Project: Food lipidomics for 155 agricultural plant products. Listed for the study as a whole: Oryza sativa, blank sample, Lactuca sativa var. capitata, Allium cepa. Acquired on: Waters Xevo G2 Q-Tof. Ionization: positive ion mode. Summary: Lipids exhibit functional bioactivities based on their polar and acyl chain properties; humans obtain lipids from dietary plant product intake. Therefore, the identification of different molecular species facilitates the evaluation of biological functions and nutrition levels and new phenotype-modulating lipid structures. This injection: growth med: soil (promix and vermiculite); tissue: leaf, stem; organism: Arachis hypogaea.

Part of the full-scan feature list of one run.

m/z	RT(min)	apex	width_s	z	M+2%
632.565	6.71	7.3e2	2	-	-
815.651	6.71	5.4e2	3	-	-
684.633	6.71	3.8e2	2	-	-
757.585	6.71	3.5e2	2	-	-
1102.835	6.72	1.3e3	6	1	39
718.533	6.72	7.7e2	9	-	-
715.517	6.72	7.5e2	9	-	-
930.619	6.72	5.6e2	3	-	-
660.612	6.72	5.3e2	2	-	-
632.549	6.72	4.2e2	2	-	-
766.725	6.72	3.5e2	4	-	-
819.733	6.72	3.4e2	2	-	-
873.708	6.72	9.3e2	5	-	-
429.374	6.72	9.0e2	7	-	-
778.692	6.72	4.3e2	2	-	-
766.648	6.72	4.1e2	4	-	-
552.536	6.72	1.3e3	11	1	-
1470.917	6.72	9.2e2	1	-	-
784.584	6.72	7.8e2	7	1	-
1439.987	6.72	6.6e2	2	-	-
671.614	6.72	5.0e2	2	-	-
1450.963	6.72	4.7e2	5	-	-
1060.829	6.73	9.9e2	5	-	-
593.472	6.73	8.2e2	6	-	-
430.378	6.73	7.6e2	2	-	-
688.487	6.73	6.7e2	5	-	-
783.550	6.73	6.4e2	2	-	-
700.633	6.73	6.1e2	2	-	-
391.279	6.73	2.0e3	8	-	-
1463.997	6.73	5.1e2	3	-	-
762.697	6.73	4.9e2	5	-	-
537.430	6.73	4.1e2	2	-	-
1469.006	6.73	3.8e2	4	-	-
873.723	6.74	1.0e3	2	-	-
647.606	6.74	1.0e3	2	-	-
701.649	6.74	8.1e2	4	-	-
828.627	6.74	7.9e2	2	-	-
907.519	6.74	6.9e2	2	-	-
689.494	6.74	6.5e2	2	-	-
856.686	6.74	6.0e2	6	1	-
787.598	6.74	5.6e2	8	1	-
908.504	6.74	5.0e2	3	-	-
125.108	6.74	3.8e2	4	-	-
391.284	6.74	1.7e3	39	-	-
851.614	6.74	1.4e3	2	1	-
750.619	6.74	1.3e3	3	-	-
711.639	6.74	1.3e3	4	-	-
696.482	6.74	9.8e2	1	1	-
437.480	6.74	8.0e2	2	-	-
712.472	6.74	5.3e2	2	-	-
883.739	6.74	4.0e2	3	-	-
673.486	6.74	3.9e2	6	-	-
781.564	6.74	3.3e2	3	-	-
782.562	6.75	1.4e3	4	-	-
1470.958	6.75	1.3e3	3	1	-
700.648	6.75	9.6e2	3	-	-
716.508	6.75	7.6e2	2	-	-
554.449	6.75	7.1e2	2	-	-
1063.800	6.75	3.7e2	2	-	-
756.552	6.75	1.2e3	6	1	-
552.432	6.75	1.1e3	6	-	-
711.652	6.75	1.0e3	4	-	-
479.529	6.75	6.6e2	1	-	-
712.493	6.75	5.9e2	4	-	-
1438.993	6.75	4.6e2	3	-	-
699.643	6.75	4.1e2	3	-	-
575.506	6.76	8.2e2	1	-	-
594.468	6.76	8.2e2	2	-	-
567.452	6.76	7.8e2	2	-	-
892.537	6.76	6.3e2	2	-	-
722.650	6.76	6.0e2	5	-	-
425.375	6.76	5.9e2	5	-	-
171.151	6.76	5.5e2	5	-	-
1439.969	6.76	3.8e2	1	-	-
709.658	6.76	7.8e2	2	-	-
787.634	6.76	5.7e2	2	-	-
544.553	6.76	4.6e2	2	-	-
873.571	6.77	1.4e3	3	-	-
593.471	6.77	7.2e2	6	-	-
1462.958	6.77	6.9e2	3	1	-
637.557	6.77	5.5e2	1	-	-
671.638	6.77	1.0e3	6	-	-
169.134	6.77	6.6e2	12	-	-
1200.889	6.77	6.5e2	2	-	-
392.285	6.77	5.9e2	1	-	-
715.522	6.77	5.2e2	4	-	-
183.148	6.77	3.7e2	1	-	-
842.660	6.77	3.5e2	2	-	-
190.958	6.77	7.7e2	6	-	-
425.387	6.77	5.9e2	2	-	-
594.571	6.77	3.8e2	7	-	-
636.571	6.78	1.7e3	2	-	-
885.730	6.78	1.5e3	4	-	-
710.654	6.78	8.8e2	2	-	-
782.577	6.78	8.4e2	2	-	-
855.507	6.78	8.2e2	2	-	-
1057.804	6.78	4.8e2	2	-	-
908.528	6.78	4.3e2	2	1	-
856.528	6.78	3.8e2	2	-	-
887.727	6.78	3.8e2	1	-	-
